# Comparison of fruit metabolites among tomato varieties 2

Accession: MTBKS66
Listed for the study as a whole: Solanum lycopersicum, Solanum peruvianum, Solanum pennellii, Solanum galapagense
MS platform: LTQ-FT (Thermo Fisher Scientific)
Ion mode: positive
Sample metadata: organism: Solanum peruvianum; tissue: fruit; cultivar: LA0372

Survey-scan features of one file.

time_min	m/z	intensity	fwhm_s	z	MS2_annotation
42.85	377.042	7.6e4	12	-
42.94	496.340	2.7e5	18	1
43.13	730.541	1.0e5	172	1	C40H77NO8P+
43.16	235.181	6.5e5	41	1
43.22	376.039	5.3e5	7	1
43.31	376.038	5.8e5	38	1
43.42	378.036	5.8e5	9	1
43.45	376.038	5.9e5	64	-
43.54	613.484	1.1e5	40	1
43.54	775.538	9.4e4	40	1
43.54	937.591	7.6e4	42	-
43.54	954.618	5.8e4	42	1
43.62	378.036	5.1e5	12	-
43.65	236.184	9.2e4	5	-
43.68	377.042	8.2e4	47	1
43.71	236.184	8.1e4	7	-
43.80	236.184	8.5e4	21	-
43.83	378.037	5.2e5	7	1
43.92	380.033	1.4e5	10	1
43.97	378.035	5.4e5	14	-
44.06	810.902	1.3e5	8	-
44.14	377.042	8.2e4	36	-
44.17	378.036	5.6e5	9	1
44.23	1119.730	6.5e4	7	-
44.26	236.184	7.8e4	9	-
44.29	236.184	8.0e4	26	-
44.48	781.560	1.7e5	162	-
44.76	236.184	8.3e4	30	-
44.76	377.042	7.5e4	68	1
44.84	780.556	3.5e5	171	-
44.84	380.033	1.6e5	59	-
44.84	782.552	7.6e4	31	-
44.87	236.185	7.8e4	10	-
45.01	235.181	5.8e5	7	1
45.22	742.542	1.9e5	166	-
45.55	743.545	8.5e4	151	-
45.58	782.552	9.1e4	128	-
45.66	782.570	9.3e5	191	1
45.85	784.579	1.1e5	161	-
45.94	236.184	8.5e4	34	-
